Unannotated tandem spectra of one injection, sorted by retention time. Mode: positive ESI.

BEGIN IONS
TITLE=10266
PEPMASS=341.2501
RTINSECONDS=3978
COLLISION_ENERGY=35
323.388 999
END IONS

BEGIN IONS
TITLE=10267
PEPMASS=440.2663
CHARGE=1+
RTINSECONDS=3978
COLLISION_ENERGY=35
425.045 324
422.930 566
422.053 999
418.830 242
412.322 205
409.201 66
396.780 135
387.429 131
381.329 315
373.064 198
369.382 174
366.010 149
362.921 164
311.369 90
308.072 233
305.173 47
275.069 153
254.963 62
250.135 77
239.186 124
229.203 66
227.053 51
223.028 73
216.777 134
209.198 170
161.015 73
132.960 93
129.105 61
END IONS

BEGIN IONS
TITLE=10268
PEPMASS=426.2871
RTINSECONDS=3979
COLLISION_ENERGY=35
365.923 428
249.225 728
245.255 999
END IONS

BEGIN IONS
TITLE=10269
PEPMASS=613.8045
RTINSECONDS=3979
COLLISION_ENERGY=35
493.653 203
166.347 999
END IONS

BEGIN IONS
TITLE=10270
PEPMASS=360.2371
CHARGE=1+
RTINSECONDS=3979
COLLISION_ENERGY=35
343.123 205
342.200 999
325.019 491
324.322 280
321.671 439
319.223 426
315.371 269
310.727 368
309.033 150
307.273 173
297.053 440
293.177 183
289.249 497
285.249 276
275.169 227
271.153 285
269.110 130
251.211 99
249.217 118
247.036 78
238.018 210
213.271 288
211.153 217
191.216 76
183.148 94
176.888 135
173.143 274
133.132 119
END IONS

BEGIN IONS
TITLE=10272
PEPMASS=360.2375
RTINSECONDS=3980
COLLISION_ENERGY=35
343.069 539
342.301 999
341.184 75
331.172 43
329.290 86
324.959 859
318.227 50
311.242 608
308.369 76
307.258 62
289.218 446
275.341 181
271.341 99
270.139 49
269.119 155
265.179 57
253.048 42
251.126 67
247.091 88
234.995 55
231.164 72
223.168 90
196.986 183
195.210 75
168.795 55
165.015 68
160.861 52
111.022 44
END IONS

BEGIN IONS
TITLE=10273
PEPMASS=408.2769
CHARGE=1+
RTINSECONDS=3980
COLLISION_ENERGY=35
391.003 999
390.220 895
384.973 596
376.940 112
341.684 150
296.330 465
261.299 383
205.158 112
175.038 162
END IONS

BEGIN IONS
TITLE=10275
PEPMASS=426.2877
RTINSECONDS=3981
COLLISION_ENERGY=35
385.266 153
366.957 91
356.250 999
207.180 326
157.115 142
END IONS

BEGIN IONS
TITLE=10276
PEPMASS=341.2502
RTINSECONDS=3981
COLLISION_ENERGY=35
323.273 999
247.129 135
227.180 42
END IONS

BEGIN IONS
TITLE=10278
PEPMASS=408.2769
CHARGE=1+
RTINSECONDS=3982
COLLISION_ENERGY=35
391.719 270
391.108 449
390.425 999
373.089 142
365.151 191
358.774 88
337.121 305
330.267 273
319.005 167
299.134 271
288.688 153
271.245 296
255.262 697
249.098 168
227.018 396
197.123 174
END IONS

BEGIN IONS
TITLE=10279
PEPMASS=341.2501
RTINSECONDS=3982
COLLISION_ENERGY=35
320.066 495
313.337 999
299.049 648
294.989 356
273.288 270
266.224 144
253.159 243
225.211 260
217.010 148
215.188 105
203.194 440
199.240 158
180.925 84
179.096 148
173.222 179
169.029 158
163.069 486
143.091 252
END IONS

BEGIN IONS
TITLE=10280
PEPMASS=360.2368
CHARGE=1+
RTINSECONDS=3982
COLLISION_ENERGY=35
343.135 769
328.820 648
324.936 220
311.070 999
270.931 345
253.260 325
247.128 138
236.949 227
234.999 196
225.073 332
205.006 321
183.217 400
163.064 185
160.989 487
105.064 243
END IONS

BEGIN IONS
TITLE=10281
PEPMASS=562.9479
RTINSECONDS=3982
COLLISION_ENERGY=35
544.162 999
513.088 942
349.160 795
311.156 381
END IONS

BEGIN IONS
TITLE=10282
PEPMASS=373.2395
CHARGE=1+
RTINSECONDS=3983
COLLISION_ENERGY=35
356.113 69
355.326 999
354.266 444
342.941 94
337.296 267
332.247 78
326.094 57
324.259 48
323.360 168
314.229 80
313.212 230
302.917 62
279.280 109
260.938 60
243.285 61
233.261 61
189.165 50
173.198 44
169.038 71
132.120 58
END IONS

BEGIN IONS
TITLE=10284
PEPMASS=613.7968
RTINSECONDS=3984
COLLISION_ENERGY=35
595.556 832
569.828 233
337.183 999
287.359 350
END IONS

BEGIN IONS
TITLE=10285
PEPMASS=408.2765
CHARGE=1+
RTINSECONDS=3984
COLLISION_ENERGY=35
391.161 956
390.088 999
373.121 998
323.184 179
311.325 649
261.194 178
158.167 356
END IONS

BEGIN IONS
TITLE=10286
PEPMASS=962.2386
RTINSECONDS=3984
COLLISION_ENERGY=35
961.812 999
END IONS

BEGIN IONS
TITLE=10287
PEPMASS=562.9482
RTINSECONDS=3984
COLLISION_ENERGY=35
543.325 534
523.292 519
372.125 999
339.348 249
317.063 240
295.014 577
289.292 423
245.266 746
167.137 334
END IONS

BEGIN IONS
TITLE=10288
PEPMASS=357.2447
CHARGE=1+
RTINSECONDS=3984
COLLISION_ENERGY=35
341.302 999
327.339 68
315.354 166
265.103 67
228.096 119
122.949 67
END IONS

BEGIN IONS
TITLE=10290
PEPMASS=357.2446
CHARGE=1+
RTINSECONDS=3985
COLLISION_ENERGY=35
339.280 999
321.338 114
290.224 40
END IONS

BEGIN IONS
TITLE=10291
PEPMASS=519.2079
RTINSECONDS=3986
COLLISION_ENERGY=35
501.222 999
293.169 131
272.776 249
END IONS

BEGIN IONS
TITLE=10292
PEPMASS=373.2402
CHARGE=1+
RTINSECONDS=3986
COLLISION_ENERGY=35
361.783 56
355.914 214
355.240 999
345.041 87
337.130 98
331.690 108
324.125 65
313.250 73
310.165 733
265.163 146
249.047 222
229.025 190
210.954 77
133.087 221
END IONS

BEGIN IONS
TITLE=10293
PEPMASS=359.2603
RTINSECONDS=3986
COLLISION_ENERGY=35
341.286 999
296.093 124
291.276 55
285.114 97
266.278 52
255.008 44
END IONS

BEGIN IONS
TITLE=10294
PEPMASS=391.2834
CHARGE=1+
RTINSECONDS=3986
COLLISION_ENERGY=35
320.114 293
279.851 740
260.962 477
167.132 668
151.097 223
150.035 999
END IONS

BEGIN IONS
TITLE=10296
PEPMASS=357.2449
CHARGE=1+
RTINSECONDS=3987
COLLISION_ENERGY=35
339.186 999
321.301 61
209.195 63
187.021 56
END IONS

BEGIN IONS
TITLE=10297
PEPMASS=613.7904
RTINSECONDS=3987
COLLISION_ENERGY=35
612.127 999
596.443 735
512.060 616
497.247 415
259.789 789
END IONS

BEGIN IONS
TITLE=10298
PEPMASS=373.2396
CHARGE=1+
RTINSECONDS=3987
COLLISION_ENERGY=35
355.398 719
354.690 999
337.162 163
336.042 67
331.964 129
329.220 310
327.076 153
306.152 65
281.286 69
267.224 185
243.069 193
186.844 137
183.161 138
151.111 82
END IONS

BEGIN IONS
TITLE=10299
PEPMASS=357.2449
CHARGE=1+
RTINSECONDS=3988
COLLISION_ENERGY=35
341.188 999
336.238 144
324.263 299
323.209 279
309.983 111
285.076 70
246.310 85
END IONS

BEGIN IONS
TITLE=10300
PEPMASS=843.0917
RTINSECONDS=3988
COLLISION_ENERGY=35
824.502 999
811.507 488
772.887 552
766.089 132
507.475 296
454.980 58
END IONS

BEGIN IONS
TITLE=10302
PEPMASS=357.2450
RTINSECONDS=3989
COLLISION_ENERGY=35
339.332 999
297.171 59
END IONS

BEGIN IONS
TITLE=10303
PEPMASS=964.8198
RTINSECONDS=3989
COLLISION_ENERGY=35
954.049 999
921.171 606
374.700 270
END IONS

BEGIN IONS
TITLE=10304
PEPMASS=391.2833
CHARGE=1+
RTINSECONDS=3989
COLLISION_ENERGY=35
375.036 122
374.109 396
365.154 180
357.030 331
343.334 195
334.361 105
285.976 50
280.119 196
278.344 59
273.053 115
262.029 124
261.150 244
233.152 111
223.210 54
207.147 224
189.010 101
187.066 196
173.131 67
166.980 83
155.121 46
151.054 316
149.928 173
148.979 999
145.034 151
133.054 126
115.028 88
END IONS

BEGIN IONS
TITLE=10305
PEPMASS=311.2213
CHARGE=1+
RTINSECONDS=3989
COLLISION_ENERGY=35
293.278 999
290.937 47
283.112 75
275.318 54
267.195 44
142.966 53
END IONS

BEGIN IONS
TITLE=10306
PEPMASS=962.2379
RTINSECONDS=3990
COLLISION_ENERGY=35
929.706 999
END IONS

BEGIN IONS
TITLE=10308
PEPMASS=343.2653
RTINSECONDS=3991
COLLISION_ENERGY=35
325.110 999
307.343 56
END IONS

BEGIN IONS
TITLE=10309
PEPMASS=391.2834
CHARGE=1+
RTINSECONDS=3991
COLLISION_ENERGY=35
372.273 320
343.407 543
342.660 568
339.394 545
328.969 240
320.121 393
292.349 837
287.740 667
280.325 696
207.231 399
197.160 295
167.933 419
165.130 343
149.980 999
149.181 640
143.015 788
END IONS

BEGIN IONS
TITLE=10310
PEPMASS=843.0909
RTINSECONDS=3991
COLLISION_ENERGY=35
617.171 389
616.349 999
262.650 531
END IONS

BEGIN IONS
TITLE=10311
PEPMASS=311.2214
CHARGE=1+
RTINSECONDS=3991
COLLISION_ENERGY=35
293.284 999
275.302 133
233.199 49
223.228 151
213.134 71
195.128 64
184.866 44
121.052 62
END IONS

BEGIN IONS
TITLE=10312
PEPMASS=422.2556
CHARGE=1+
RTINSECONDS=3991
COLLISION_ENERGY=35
404.689 472
403.868 419
373.423 255
355.077 217
336.998 345
285.337 528
278.797 999
177.842 180
148.131 271
END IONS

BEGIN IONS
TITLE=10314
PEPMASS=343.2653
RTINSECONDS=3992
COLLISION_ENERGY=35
325.341 999
END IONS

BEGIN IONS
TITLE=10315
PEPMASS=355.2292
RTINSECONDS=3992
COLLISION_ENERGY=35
337.261 999
327.183 42
313.732 317
309.353 63
296.928 59
254.929 60
END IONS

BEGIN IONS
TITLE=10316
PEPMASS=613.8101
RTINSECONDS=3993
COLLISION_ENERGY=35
597.461 405
549.292 182
483.198 345
479.358 999
381.401 521
317.311 529
157.936 313
END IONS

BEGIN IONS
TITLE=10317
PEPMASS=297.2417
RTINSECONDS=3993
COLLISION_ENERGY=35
284.982 136
279.208 999
252.899 97
238.917 46
197.135 80
138.999 54
END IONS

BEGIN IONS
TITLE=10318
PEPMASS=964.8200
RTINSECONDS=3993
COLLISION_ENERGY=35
506.104 999
END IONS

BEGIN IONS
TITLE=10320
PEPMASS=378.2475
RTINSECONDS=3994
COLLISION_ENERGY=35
361.074 90
360.387 999
342.730 524
329.371 383
314.947 201
305.173 219
248.112 244
237.023 226
225.060 100
204.963 172
182.981 192
179.110 722
135.110 127
130.942 146
112.842 340
END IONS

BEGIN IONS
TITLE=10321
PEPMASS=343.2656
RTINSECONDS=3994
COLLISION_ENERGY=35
325.364 999
307.804 41
255.361 44
246.265 225
END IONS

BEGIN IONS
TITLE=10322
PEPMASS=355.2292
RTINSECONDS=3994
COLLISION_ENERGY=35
337.402 999
336.782 220
332.266 127
319.214 84
314.120 239
277.297 44
END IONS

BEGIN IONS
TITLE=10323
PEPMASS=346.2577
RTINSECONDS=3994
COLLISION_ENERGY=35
329.239 750
328.245 597
300.082 441
274.954 486
147.057 716
133.062 999
115.025 421
END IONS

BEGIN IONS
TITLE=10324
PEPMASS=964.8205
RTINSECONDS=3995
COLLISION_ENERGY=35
946.219 527
546.323 999
311.678 657
END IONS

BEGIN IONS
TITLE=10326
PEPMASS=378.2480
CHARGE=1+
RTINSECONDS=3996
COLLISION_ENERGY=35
369.183 95
361.013 731
360.181 413
342.840 999
337.281 250
333.692 286
298.070 337
288.825 809
284.929 143
284.304 333
283.124 149
273.221 227
247.139 170
241.057 114
201.121 458
197.069 226
185.052 199
167.036 227
163.116 159
155.169 234
148.983 95
147.155 142
145.006 454
138.967 207
END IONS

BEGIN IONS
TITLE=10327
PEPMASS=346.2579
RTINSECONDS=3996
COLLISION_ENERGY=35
336.714 999
328.206 194
309.977 235
247.289 205
239.178 184
126.944 399
END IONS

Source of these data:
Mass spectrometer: LTQ-FT (Thermo Fisher Scientific)
Sample: blank or medium control
Data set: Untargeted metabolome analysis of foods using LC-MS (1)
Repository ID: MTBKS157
